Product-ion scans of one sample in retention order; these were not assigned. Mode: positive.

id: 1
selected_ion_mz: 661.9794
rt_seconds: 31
(659.9881 148)
(622.0323 107)
(410.9713 69)
(410.0233 95)
(387.0183 71)
(375.0276 87)
(374.9896 63)
(316.0845 263)
(315.0791 999)
(182.0395 69)

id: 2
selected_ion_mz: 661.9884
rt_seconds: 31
(659.9957 171)
(622.0238 182)
(498.9635 72)
(389.9751 51)
(383.9595 54)
(342.0101 59)
(316.0794 54)
(315.0797 999)
(315.0177 57)
(274.0880 54)

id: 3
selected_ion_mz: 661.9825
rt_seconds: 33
(659.9943 88)
(622.0308 289)
(557.0624 90)
(479.0008 156)
(390.9721 93)
(323.9986 191)
(317.0796 191)
(315.0778 999)
(253.0745 80)
(203.0601 98)

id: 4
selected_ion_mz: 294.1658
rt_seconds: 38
(277.1485 58)
(276.1434 84)
(258.1340 79)
(231.1461 38)
(174.1123 150)
(161.0625 143)
(160.0611 999)
(132.0995 94)
(132.0650 269)
(128.1053 60)

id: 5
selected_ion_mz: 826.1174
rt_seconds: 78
(644.0114 49)
(624.0319 56)
(623.0313 240)
(622.0315 999)
(334.8132 45)
(309.1130 57)
(206.1035 56)
(205.0998 210)
(189.0758 64)
(188.0702 215)

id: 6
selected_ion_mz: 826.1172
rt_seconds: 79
(783.0439 58)
(705.8197 41)
(623.0386 136)
(622.0338 999)
(558.0284 38)
(205.0965 235)
(188.0747 94)
(188.0509 37)
(144.0038 38)
(86.0556 54)

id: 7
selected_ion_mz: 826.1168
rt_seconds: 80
(673.1689 44)
(644.0095 36)
(626.4014 37)
(623.6709 36)
(623.0228 179)
(622.0264 999)
(558.0140 58)
(205.0988 224)
(203.0500 36)
(188.0696 198)

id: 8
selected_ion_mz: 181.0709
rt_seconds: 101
(181.0744 999)
(160.0450 66)
(159.9698 185)
(157.9720 104)
(141.9554 191)
(124.0503 401)
(114.9284 92)
(97.9713 121)

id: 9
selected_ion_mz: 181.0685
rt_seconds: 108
(181.0714 999)
(179.2146 56)
(159.9693 192)
(141.9563 46)
(139.9606 61)
(128.9350 37)
(124.0497 154)
(97.9698 32)

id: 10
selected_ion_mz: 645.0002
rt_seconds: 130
(572.8682 736)
(562.0825 999)
(558.8914 762)
(544.8538 710)
(496.9531 631)
(434.8724 894)
(410.8254 762)
(406.7832 710)
(276.3322 762)
(204.0882 867)

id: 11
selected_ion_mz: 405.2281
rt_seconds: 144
(401.2888 334)
(374.2174 177)
(362.1927 143)
(288.2030 999)
(176.1218 225)
(175.1221 384)
(170.0860 138)
(159.0914 213)
(141.0639 132)
(86.0966 662)

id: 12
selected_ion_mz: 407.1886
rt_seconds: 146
(407.1890 999)
(386.7144 149)
(306.9807 132)
(288.1963 213)
(201.1466 115)
(175.1196 219)
(159.0932 226)
(128.1098 122)
(116.0693 125)
(86.0966 135)

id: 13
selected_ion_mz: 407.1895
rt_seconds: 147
(407.1882 999)
(405.2655 113)
(362.9852 86)
(361.7166 88)
(289.1060 52)
(216.1345 72)
(201.1468 79)
(160.0922 61)
(130.1014 70)
(86.0965 72)

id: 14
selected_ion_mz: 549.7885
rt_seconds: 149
(549.7862 999)
(517.4716 67)
(512.5292 96)
(420.9730 70)
(324.1446 270)
(296.1577 138)
(266.9578 67)
(251.1260 78)
(175.1165 183)
(110.0689 117)

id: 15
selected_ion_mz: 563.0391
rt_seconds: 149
(519.9983 110)
(496.8371 78)
(475.7849 71)
(466.8596 57)
(373.1180 62)
(314.9891 87)
(295.0043 78)
(294.0230 192)
(293.0141 999)
(292.9793 94)

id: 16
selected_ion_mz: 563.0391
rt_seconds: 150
(504.2174 93)
(485.0345 143)
(333.0066 93)
(331.0565 123)
(317.0240 100)
(308.9860 123)
(296.0047 153)
(294.0136 103)
(293.0127 999)
(289.9894 103)

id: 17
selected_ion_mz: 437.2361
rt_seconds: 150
(437.2402 999)
(381.0196 96)
(371.9102 99)
(359.2341 104)
(274.1161 80)
(263.1508 93)
(232.9899 86)
(220.1055 101)
(206.9250 80)
(140.0127 80)

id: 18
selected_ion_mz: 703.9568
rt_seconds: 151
(652.9910 68)
(645.0223 83)
(644.9847 85)
(644.0180 999)
(573.5208 69)
(403.3748 85)
(274.0961 274)
(127.0379 68)
(126.0539 107)
(84.0474 88)

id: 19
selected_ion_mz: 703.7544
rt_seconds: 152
(645.0101 111)
(644.0117 999)
(608.3318 99)
(605.3607 95)
(293.1082 109)
(292.1039 93)
(274.0901 211)
(228.1370 107)
(204.0821 118)
(157.0999 87)

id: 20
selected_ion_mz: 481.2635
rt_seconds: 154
(481.2670 999)
(477.2583 142)
(412.8833 108)
(380.7522 89)
(362.9665 89)
(362.9258 83)
(259.1081 142)
(238.1786 80)
(159.0924 139)
(86.1012 97)

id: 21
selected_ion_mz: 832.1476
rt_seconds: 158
(828.2460 110)
(767.0240 99)
(742.3809 132)
(645.0283 118)
(644.0182 210)
(454.0411 140)
(293.1070 97)
(232.9805 164)
(212.1313 124)
(211.1310 999)

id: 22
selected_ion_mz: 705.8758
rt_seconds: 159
(655.3599 90)
(645.0098 189)
(644.0068 999)
(636.1169 90)
(611.3928 85)
(580.4478 90)
(491.1923 106)
(463.8751 94)
(349.0079 79)
(227.1604 106)

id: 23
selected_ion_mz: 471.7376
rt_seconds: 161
(453.1869 131)
(432.8326 128)
(429.1077 121)
(324.1471 185)
(245.1848 164)
(239.0800 140)
(173.1294 115)
(138.0994 140)
(132.1011 999)
(86.0954 859)

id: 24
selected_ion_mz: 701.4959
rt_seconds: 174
(701.4949 999)
(680.5021 50)
(645.0042 57)
(644.0134 458)
(643.1542 49)
(620.7484 41)
(587.2881 50)
(554.7037 47)
(387.9854 46)
(338.0693 45)

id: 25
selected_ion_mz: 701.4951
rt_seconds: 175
(701.4979 999)
(677.6917 86)
(645.0078 102)
(644.0137 723)
(611.8784 88)
(603.8040 86)
(482.7199 83)
(461.0427 97)
(296.0138 86)
(255.0612 90)

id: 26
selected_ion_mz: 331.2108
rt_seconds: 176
(331.2082 999)
(329.2506 70)
(301.1214 105)
(283.1106 101)
(273.1341 73)
(255.1116 206)
(227.0817 76)
(189.1012 63)
(173.0696 105)
(119.0847 54)

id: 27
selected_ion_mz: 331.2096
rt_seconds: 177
(331.2072 999)
(328.1224 78)
(313.2186 110)
(291.1201 66)
(266.9221 78)
(265.0723 65)
(257.1545 71)
(131.0645 75)
(98.9748 65)
(85.0291 82)

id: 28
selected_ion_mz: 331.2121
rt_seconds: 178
(331.2090 999)
(329.1160 103)
(313.2153 105)
(301.1292 159)
(283.1059 78)
(232.9925 65)
(181.0758 63)
(174.0928 77)
(158.1084 61)
(145.0971 71)

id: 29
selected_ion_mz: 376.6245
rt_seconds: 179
(345.1404 179)
(332.0957 220)
(323.0977 999)
(307.1083 710)
(297.1212 650)
(294.1104 248)
(152.9904 638)
(151.9828 402)
(120.0103 342)
(106.9850 214)

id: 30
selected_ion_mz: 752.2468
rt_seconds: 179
(752.2362 101)
(735.2398 73)
(734.2443 164)
(654.9947 73)
(613.0328 71)
(584.2606 71)
(583.2507 619)
(582.2484 999)
(538.2541 178)
(532.4698 66)

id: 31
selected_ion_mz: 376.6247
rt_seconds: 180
(368.1151 195)
(323.0977 999)
(307.1079 384)
(297.1219 236)
(294.0964 266)
(152.9919 726)
(151.9827 425)
(125.0045 261)
(121.0162 223)
(120.0103 225)

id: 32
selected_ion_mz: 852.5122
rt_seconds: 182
(852.5163 999)
(847.1077 126)
(766.7136 123)
(724.2576 121)
(713.9861 156)
(685.1404 112)
(602.7480 104)
(536.8154 99)
(507.1053 102)
(83.0182 107)

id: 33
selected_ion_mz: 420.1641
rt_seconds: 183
(417.3246 121)
(333.1237 112)
(323.8610 109)
(299.1371 999)
(281.9832 103)
(274.9435 91)
(271.1480 118)
(246.9434 133)
(226.2150 112)
(226.1035 103)

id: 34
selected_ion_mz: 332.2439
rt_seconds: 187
(332.2458 999)
(328.0295 58)
(299.1324 47)
(256.1590 50)
(247.0714 59)
(221.0621 47)
(145.0532 161)
(135.1179 48)
(129.0968 55)
(85.0257 73)

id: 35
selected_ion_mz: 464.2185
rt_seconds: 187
(464.2166 999)
(445.3151 112)
(390.0336 78)
(387.1151 82)
(302.1330 108)
(300.9878 96)
(294.1581 92)
(288.1639 73)
(271.2068 66)
(163.1108 89)

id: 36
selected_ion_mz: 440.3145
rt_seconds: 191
(440.3196 999)
(430.8059 63)
(426.2986 63)
(408.0341 69)
(380.8785 74)
(360.1723 67)
(349.3766 80)
(339.8958 80)
(250.9950 69)
(230.9970 61)

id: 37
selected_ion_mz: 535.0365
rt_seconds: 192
(535.0346 999)
(474.0511 100)
(471.0020 114)
(352.7482 116)
(348.9752 362)
(347.9689 185)
(303.0004 124)
(300.9875 140)
(189.0804 130)
(188.0735 188)

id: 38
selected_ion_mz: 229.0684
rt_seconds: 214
(229.0723 999)
(212.0628 459)
(211.0650 128)
(204.9688 316)
(186.9991 125)
(186.9543 398)
(181.9558 173)
(175.1479 413)
(145.9292 137)
(109.1004 185)

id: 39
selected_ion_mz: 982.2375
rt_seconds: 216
(657.2445 276)
(366.1403 939)
(274.0950 465)
(204.0863 999)
(186.0745 223)
(168.0642 704)
(138.0539 714)
(126.0549 297)
(120.0804 255)
(86.0956 340)

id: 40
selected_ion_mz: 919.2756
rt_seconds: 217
(900.5181 246)
(366.1365 667)
(274.0952 803)
(232.0856 212)
(204.0866 569)
(168.0610 459)
(138.0555 999)
(126.0540 244)
(120.0794 410)
(86.0966 220)

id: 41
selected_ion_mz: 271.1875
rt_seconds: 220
(271.1876 999)
(256.2591 165)
(255.8050 36)
(255.1557 197)
(254.2021 66)
(229.0500 77)
(229.0087 70)
(195.1333 77)
(154.9669 72)
(146.0332 54)

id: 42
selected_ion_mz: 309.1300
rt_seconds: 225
(309.1298 999)
(258.8678 85)
(248.0009 82)
(231.9224 103)
(217.1496 109)
(202.8992 137)
(193.9091 67)
(185.0941 76)
(183.0648 94)
(97.9653 106)

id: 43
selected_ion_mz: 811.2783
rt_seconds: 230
(788.8514 217)
(762.7927 250)
(715.3569 180)
(639.3099 200)
(585.2725 325)
(584.2657 999)
(495.1374 186)
(299.1400 532)
(286.1283 186)
(184.0730 383)

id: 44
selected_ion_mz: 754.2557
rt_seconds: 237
(736.2504 190)
(586.2660 101)
(585.2649 383)
(584.2626 999)
(468.1231 118)
(450.1171 300)
(438.1152 71)
(300.1399 95)
(299.1387 706)
(286.1302 185)

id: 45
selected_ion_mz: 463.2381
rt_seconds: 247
(299.1989 150)
(288.2004 284)
(287.1984 999)
(285.1868 179)
(246.1591 166)
(243.1339 142)
(217.1186 184)
(205.1237 486)
(192.1064 166)
(191.1063 195)

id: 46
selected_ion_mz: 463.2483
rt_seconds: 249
(417.9948 162)
(360.9924 131)
(336.0286 142)
(293.9479 131)
(288.2007 121)
(287.1976 892)
(205.1270 214)
(193.1071 138)
(191.1054 999)
(113.0255 183)

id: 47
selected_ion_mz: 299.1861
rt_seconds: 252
(256.8181 860)
(253.1470 836)
(245.1938 627)
(235.9080 697)
(235.8613 651)
(212.8806 674)
(195.1325 720)
(183.1766 999)
(170.0874 836)
(111.0700 790)

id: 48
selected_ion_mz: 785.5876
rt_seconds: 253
(785.5854 131)
(783.5515 76)
(767.7546 91)
(624.3162 58)
(622.0328 64)
(599.9083 72)
(497.9307 82)
(419.0728 55)
(185.0733 55)
(184.0723 999)

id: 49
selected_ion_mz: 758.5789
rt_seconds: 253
(758.5768 271)
(700.5944 54)
(632.6223 56)
(422.2033 56)
(400.3302 56)
(386.9710 56)
(185.0751 95)
(184.0729 999)
(123.0910 65)
(86.0951 54)

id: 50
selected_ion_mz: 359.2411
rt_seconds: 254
(359.2377 999)
(343.1837 74)
(341.2426 77)
(293.8923 101)
(264.2686 86)
(257.2269 104)
(147.1161 86)
(130.0359 128)
(123.1165 83)
(121.9632 107)

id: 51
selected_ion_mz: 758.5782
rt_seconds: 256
(758.5706 460)
(716.3809 59)
(597.3466 58)
(593.5851 45)
(309.8176 59)
(214.1251 44)
(185.0747 75)
(184.0723 999)
(120.0809 55)
(84.0390 75)

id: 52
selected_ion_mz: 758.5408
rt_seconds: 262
(737.0344 26)
(709.3793 28)
(604.3408 27)
(602.2734 37)
(597.1241 29)
(568.6422 25)
(433.8588 27)
(259.0871 25)
(185.0627 25)
(184.0733 999)

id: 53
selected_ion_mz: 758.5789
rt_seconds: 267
(758.5776 319)
(692.6558 26)
(632.9821 23)
(560.0814 23)
(383.0058 36)
(354.8043 23)
(185.0790 46)
(184.0728 999)
(148.1145 23)
(147.1115 23)

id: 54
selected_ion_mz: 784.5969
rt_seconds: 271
(782.5778 37)
(782.4673 25)
(781.5673 31)
(780.5531 36)
(597.4810 19)
(185.0760 75)
(184.0724 999)
(147.9883 19)
(125.0008 70)
(104.1021 21)

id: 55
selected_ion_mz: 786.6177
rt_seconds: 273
(784.5883 220)
(779.8501 16)
(701.5775 15)
(678.7568 23)
(670.0471 15)
(640.0175 12)
(581.3640 14)
(284.8172 11)
(185.0732 57)
(184.0728 999)

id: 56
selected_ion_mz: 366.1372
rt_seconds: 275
(366.1394 999)
(351.2939 209)
(320.7506 145)
(299.1488 139)
(282.0227 250)
(237.0985 261)
(236.2360 197)
(221.9866 203)
(183.1416 325)
(116.0667 163)

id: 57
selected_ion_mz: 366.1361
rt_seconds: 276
(349.1947 614)
(341.2381 538)
(310.8445 487)
(264.2671 948)
(215.0656 922)
(215.0366 999)
(195.0462 819)
(185.0805 922)
(161.9715 717)

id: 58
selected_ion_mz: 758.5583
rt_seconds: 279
(758.5695 360)
(677.3062 15)
(633.4796 15)
(575.5328 15)
(548.9455 13)
(364.2984 15)
(242.0568 16)
(185.8990 19)
(185.0760 46)
(184.0727 999)

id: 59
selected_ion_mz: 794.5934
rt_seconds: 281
(794.6006 314)
(791.5730 74)
(790.6335 53)
(766.6727 43)
(521.2947 36)
(519.0142 48)
(373.1125 37)
(185.0775 50)
(184.0733 999)
(124.9994 67)

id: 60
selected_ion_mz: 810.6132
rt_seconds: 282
(808.5961 44)
(806.5706 46)
(747.4887 22)
(624.4995 25)
(496.3323 24)
(186.0804 20)
(185.0778 46)
(184.0730 999)
(183.1823 24)
(125.0004 19)

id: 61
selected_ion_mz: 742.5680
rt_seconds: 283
(742.5764 288)
(705.4173 50)
(698.1042 62)
(634.1504 55)
(610.0176 45)
(464.3479 50)
(403.7726 62)
(376.2208 46)
(184.0716 999)
(104.1044 59)

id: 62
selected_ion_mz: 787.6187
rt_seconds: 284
(787.6088 56)
(785.5879 128)
(784.5857 210)
(185.0774 97)
(184.0726 999)

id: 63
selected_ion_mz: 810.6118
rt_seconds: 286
(810.6008 473)
(808.5863 54)
(807.6050 22)
(807.5612 16)
(806.5735 29)
(788.3630 15)
(764.1580 14)
(624.5133 17)
(185.0747 42)
(184.0730 999)

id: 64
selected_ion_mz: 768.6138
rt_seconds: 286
(682.5568 31)
(652.7510 48)
(637.1818 37)
(392.0396 31)
(211.1024 32)
(185.0730 58)
(184.0727 999)
(146.9859 35)
(126.0041 31)
(83.0228 44)

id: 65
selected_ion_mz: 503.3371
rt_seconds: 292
(503.3342 999)
(501.3123 261)
(485.3922 147)
(485.3391 194)
(419.9518 134)
(386.3588 130)
(351.0620 154)
(350.1960 134)
(275.0096 137)
(197.1351 137)

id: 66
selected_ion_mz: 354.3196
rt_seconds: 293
(354.3182 449)
(332.3002 141)
(331.3031 999)
(325.1560 190)
(315.2197 141)
(313.2904 297)
(291.1202 130)
(184.0745 167)
(147.0816 273)
(118.0746 127)

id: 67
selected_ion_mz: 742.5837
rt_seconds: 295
(693.8540 28)
(604.5421 27)
(599.2232 27)
(526.5510 27)
(409.3161 32)
(355.0177 27)
(186.0735 30)
(185.0773 83)
(184.0734 999)
(158.9889 26)

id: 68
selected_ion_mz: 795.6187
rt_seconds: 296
(793.4402 19)
(792.5905 58)
(679.3302 21)
(673.1843 25)
(491.3490 15)
(470.1719 19)
(271.0947 16)
(185.0713 41)
(184.0737 999)
(162.9043 15)

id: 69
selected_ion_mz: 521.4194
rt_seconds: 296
(521.4261 999)
(519.4008 102)
(505.4084 96)
(421.3501 94)
(412.9317 100)
(348.2975 106)
(347.2970 345)
(327.2215 115)
(215.1875 96)
(190.1652 96)

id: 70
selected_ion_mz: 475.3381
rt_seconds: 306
(475.3430 999)
(473.3246 404)
(457.3618 228)
(403.2200 112)
(397.7264 136)
(369.1815 159)
(335.2180 165)
(321.2654 126)
(122.1016 109)
(99.1209 159)

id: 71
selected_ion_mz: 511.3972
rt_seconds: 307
(509.3812 999)
(509.3084 121)
(508.3693 295)
(494.3891 251)
(493.3863 299)
(491.3769 132)
(321.2810 107)
(282.1697 150)
(217.9553 153)
(210.9530 107)

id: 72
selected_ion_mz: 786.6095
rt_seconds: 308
(786.6016 171)
(784.5864 213)
(783.5777 12)
(782.5687 14)
(186.0765 12)
(185.0748 44)
(184.0727 999)
(125.0001 18)

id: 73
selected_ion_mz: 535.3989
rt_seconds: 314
(535.3976 999)
(533.3857 292)
(533.2541 58)
(519.3989 136)
(461.2955 63)
(340.2519 98)
(339.2504 292)
(184.9825 61)
(161.1368 64)
(99.0439 58)

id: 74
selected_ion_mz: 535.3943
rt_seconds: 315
(535.4000 809)
(533.3795 639)
(532.3950 116)
(519.4010 136)
(517.3901 116)
(483.3732 122)
(340.2542 162)
(339.2503 999)
(245.1959 77)
(209.0817 90)

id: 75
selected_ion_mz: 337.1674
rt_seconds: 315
(337.1666 999)
(335.1479 132)
(281.1055 101)
(227.0390 146)
(225.0410 219)
(211.0224 205)
(189.0030 217)
(185.0097 262)
(174.9891 117)
(170.9951 169)

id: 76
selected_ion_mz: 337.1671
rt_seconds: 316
(337.1666 999)
(279.0976 140)
(253.0845 182)
(239.0560 171)
(225.0424 266)
(199.0282 239)
(174.9900 178)
(170.9929 138)
(169.0135 176)
(155.0045 154)

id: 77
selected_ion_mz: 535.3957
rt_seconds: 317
(535.3998 999)
(533.3693 142)
(533.2671 75)
(532.3760 90)
(521.4264 75)
(340.2568 120)
(339.2495 569)
(263.2343 68)
(239.1671 65)
(101.0579 68)

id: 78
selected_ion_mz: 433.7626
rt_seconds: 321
(431.3141 670)
(415.3620 648)
(390.3427 637)
(363.1679 845)
(308.9937 538)
(229.0748 582)
(211.0252 999)
(184.0681 856)
(163.0140 724)
(125.0002 670)

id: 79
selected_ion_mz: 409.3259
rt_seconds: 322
(409.3296 999)
(337.1654 74)
(272.0275 90)
(264.2742 87)
(222.0417 72)
(184.0730 202)
(163.0137 74)
(139.1089 81)
(125.1403 81)
(109.1016 90)

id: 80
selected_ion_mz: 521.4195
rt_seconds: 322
(519.4160 233)
(504.4158 214)
(503.4171 999)
(501.4065 220)
(391.3544 580)
(357.3512 226)
(263.2387 202)
(153.1308 239)
(129.0545 465)
(101.0576 515)

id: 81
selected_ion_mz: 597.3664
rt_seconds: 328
(597.3596 411)
(595.5468 275)
(506.3579 173)
(393.1949 465)
(392.2003 206)
(391.1981 999)
(389.1825 126)
(374.1927 151)
(373.1838 346)
(189.0046 100)

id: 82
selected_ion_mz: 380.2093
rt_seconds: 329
(358.1980 373)
(357.1932 710)
(341.1890 209)
(339.1828 999)
(239.1085 209)
(199.0275 386)
(185.0105 591)
(184.0716 327)
(181.0513 202)
(170.9947 361)

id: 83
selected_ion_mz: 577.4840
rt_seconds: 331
(577.4878 999)
(575.4170 299)
(560.4690 212)
(506.3607 335)
(434.7926 199)
(263.1963 256)
(184.0747 196)
(165.1280 209)
(147.1161 202)
(125.1308 269)

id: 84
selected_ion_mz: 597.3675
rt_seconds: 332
(597.3706 320)
(561.4819 175)
(507.3611 143)
(393.1952 496)
(392.2031 223)
(391.1994 999)
(375.1839 130)
(373.1817 192)
(371.1737 131)
(337.1676 174)

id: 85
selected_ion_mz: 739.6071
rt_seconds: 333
(502.3210 29)
(480.3344 43)
(453.2156 22)
(382.2981 187)
(381.2967 913)
(381.2166 22)
(281.2455 29)
(185.0784 56)
(184.0730 999)
(166.0580 26)

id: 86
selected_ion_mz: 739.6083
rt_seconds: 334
(736.5797 23)
(695.3840 23)
(544.1146 19)
(506.3616 25)
(405.0957 23)
(382.3050 149)
(381.2982 608)
(381.2405 22)
(185.0758 44)
(184.0720 999)

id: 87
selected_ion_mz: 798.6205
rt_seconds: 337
(796.6097 120)
(795.6075 143)
(794.6014 145)
(782.5812 14)
(655.5700 12)
(185.0753 95)
(184.0732 999)
(146.9791 11)

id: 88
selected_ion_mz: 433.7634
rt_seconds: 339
(431.2704 406)
(361.1720 541)
(358.1720 999)
(203.0163 718)
(187.0032 385)
(184.0786 416)
(167.0714 416)
(167.0122 375)
(142.0970 458)
(87.9779 468)

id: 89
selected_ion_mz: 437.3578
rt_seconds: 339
(410.2995 297)
(391.3546 999)
(363.1949 330)
(241.0224 297)
(215.0424 347)
(184.0734 908)
(165.0202 405)
(154.9645 289)
(153.1323 322)
(86.0961 297)

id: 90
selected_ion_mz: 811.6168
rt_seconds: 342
(811.6048 193)
(186.0772 11)
(185.0761 61)
(184.0730 999)
(124.9990 17)

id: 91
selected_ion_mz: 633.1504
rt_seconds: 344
(633.1506 999)
(631.4849 51)
(373.0991 117)
(372.1057 47)
(361.0384 39)
(355.0646 76)
(283.0587 37)
(223.0630 64)
(184.0754 52)
(165.0563 47)

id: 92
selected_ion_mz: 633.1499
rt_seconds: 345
(633.1503 999)
(606.0693 71)
(590.4879 66)
(372.1241 76)
(357.0641 80)
(343.1047 149)
(337.1638 69)
(299.1325 85)
(225.0720 93)
(184.0716 73)

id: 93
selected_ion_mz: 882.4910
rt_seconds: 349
(882.4926 999)
(880.5150 210)
(879.5130 229)
(867.5393 173)
(626.2620 155)
(335.3031 184)
(306.9808 247)
(305.9801 619)
(283.9930 184)
(189.1315 147)

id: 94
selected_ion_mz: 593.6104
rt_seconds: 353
(591.4562 266)
(579.4970 88)
(435.3410 98)
(328.3442 180)
(327.3343 472)
(312.3119 148)
(311.3112 199)
(310.3106 999)
(309.3231 175)
(279.2364 165)

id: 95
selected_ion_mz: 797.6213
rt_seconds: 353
(797.6172 36)
(795.6082 93)
(794.6012 162)
(782.5651 20)
(611.5017 12)
(599.5064 11)
(185.0755 85)
(184.0727 999)
(146.9811 13)
(124.9991 21)

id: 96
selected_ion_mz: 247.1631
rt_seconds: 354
(230.1449 82)
(229.2334 40)
(220.0570 45)
(189.1066 51)
(165.1155 176)
(124.0851 999)
(92.0275 76)

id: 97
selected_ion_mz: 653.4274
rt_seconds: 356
(653.4291 565)
(633.0118 194)
(393.2031 377)
(391.1988 999)
(389.1784 254)
(374.1827 145)
(373.1838 508)
(371.1717 186)
(213.0398 139)
(172.9924 161)

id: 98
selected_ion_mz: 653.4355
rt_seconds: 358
(395.1861 233)
(393.1937 346)
(392.2043 193)
(391.1992 999)
(389.1791 140)
(373.1838 195)
(299.2610 128)
(262.0317 165)
(245.2296 123)
(158.1706 130)

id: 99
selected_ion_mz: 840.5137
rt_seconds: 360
(838.6241 145)
(837.6198 219)
(836.6132 173)
(782.5980 29)
(782.5602 40)
(777.5626 18)
(653.6111 15)
(185.0758 96)
(184.0728 999)
(124.9987 28)

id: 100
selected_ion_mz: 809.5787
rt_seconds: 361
(809.5816 18)
(625.5126 13)
(185.0757 57)
(184.0728 999)
(124.9998 15)

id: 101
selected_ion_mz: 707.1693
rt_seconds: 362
(707.1729 999)
(703.5549 110)
(359.0662 70)
(357.0674 74)
(356.0712 100)
(355.0743 77)
(330.1090 74)
(281.9397 75)
(223.0621 68)
(184.0728 152)

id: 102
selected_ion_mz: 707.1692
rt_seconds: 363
(707.1714 999)
(705.5696 66)
(704.5673 68)
(373.0991 58)
(297.0800 52)
(281.0415 58)
(225.0473 87)
(224.0596 66)
(223.0627 68)
(184.0721 197)

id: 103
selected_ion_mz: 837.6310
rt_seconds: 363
(835.6763 26)
(835.6039 45)
(834.5877 102)
(833.5898 84)
(782.5695 46)
(774.5116 27)
(651.5236 45)
(650.5159 41)
(185.0751 63)
(184.0730 999)

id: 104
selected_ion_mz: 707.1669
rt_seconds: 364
(707.1706 999)
(705.5544 129)
(704.5638 274)
(448.1250 111)
(431.0892 110)
(373.0963 134)
(360.0238 119)
(357.0685 142)
(299.0838 108)
(184.0725 361)

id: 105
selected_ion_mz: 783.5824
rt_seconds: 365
(783.5707 136)
(724.4905 25)
(723.4960 70)
(600.5046 11)
(599.4987 58)
(578.5209 13)
(577.5200 31)
(185.0755 38)
(184.0728 999)
(146.9807 36)

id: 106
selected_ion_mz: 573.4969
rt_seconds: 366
(573.5012 999)
(571.4603 56)
(518.4818 41)
(513.3932 43)
(497.2504 38)
(391.3567 51)
(375.2564 37)
(284.2732 51)
(212.1892 67)
(195.0254 39)

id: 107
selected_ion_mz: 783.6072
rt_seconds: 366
(725.5039 10)
(724.5015 25)
(723.4922 59)
(600.5010 26)
(599.4990 62)
(577.5170 25)
(185.0764 43)
(184.0728 999)
(146.9816 46)
(125.0004 12)

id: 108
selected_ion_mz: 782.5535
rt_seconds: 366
(780.5538 23)
(724.4945 40)
(723.4955 100)
(600.5008 28)
(599.5032 63)
(577.5209 39)
(361.2701 10)
(185.0759 63)
(184.0729 999)
(146.9823 49)

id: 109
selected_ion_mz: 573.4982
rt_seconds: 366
(573.4951 999)
(553.4451 26)
(528.6136 30)
(478.3326 49)
(407.2822 26)
(284.1615 26)
(264.2690 33)
(227.1513 24)
(226.9270 29)
(193.0091 33)

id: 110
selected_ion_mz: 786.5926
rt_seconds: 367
(786.6031 274)
(784.5784 54)
(783.5722 84)
(782.5674 63)
(724.4940 24)
(723.4937 31)
(599.5002 28)
(185.0752 52)
(184.0730 999)
(146.9806 27)

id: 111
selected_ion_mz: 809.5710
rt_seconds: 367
(809.5821 33)
(807.6393 12)
(806.5721 11)
(749.5109 23)
(625.5162 20)
(185.0752 50)
(184.0728 999)
(146.9797 18)

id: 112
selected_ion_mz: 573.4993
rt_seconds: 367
(573.4999 999)
(532.9617 46)
(493.4346 43)
(419.3487 68)
(316.0591 56)
(301.2498 43)
(273.1846 62)
(235.1245 43)
(225.1145 47)
(184.0681 58)

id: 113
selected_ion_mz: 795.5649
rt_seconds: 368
(793.5790 32)
(792.5850 37)
(782.5767 52)
(761.5965 18)
(734.5140 21)
(733.5107 23)
(599.4890 27)
(186.0798 20)
(185.0750 62)
(184.0728 999)

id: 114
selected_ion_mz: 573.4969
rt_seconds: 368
(573.4963 999)
(571.4482 41)
(571.3660 57)
(570.5724 88)
(570.5400 80)
(490.4230 40)
(394.8325 48)
(211.0784 44)
(174.9924 38)
(164.0778 47)

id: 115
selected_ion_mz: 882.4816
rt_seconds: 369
(882.4888 750)
(880.4786 129)
(862.5247 83)
(861.5032 145)
(626.2537 79)
(306.9742 177)
(305.9815 999)
(281.9837 81)
(246.9167 85)
(184.0716 87)

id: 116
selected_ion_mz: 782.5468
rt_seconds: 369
(780.5950 18)
(780.5486 27)
(724.4963 33)
(723.4951 87)
(600.5059 26)
(599.5002 67)
(577.5150 47)
(185.0768 48)
(184.0728 999)
(146.9804 51)

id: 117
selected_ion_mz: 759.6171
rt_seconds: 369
(185.0762 66)
(184.0728 999)

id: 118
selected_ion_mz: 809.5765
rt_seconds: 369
(809.5836 31)
(782.5619 11)
(750.5201 10)
(749.5034 22)
(626.5206 11)
(625.5188 15)
(603.5289 14)
(185.0754 58)
(184.0729 999)
(146.9807 22)

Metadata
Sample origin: Homo sapiens
MS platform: maXis
Study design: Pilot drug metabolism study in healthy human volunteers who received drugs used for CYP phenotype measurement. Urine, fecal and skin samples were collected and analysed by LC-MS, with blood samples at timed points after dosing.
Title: DrugMetabolism
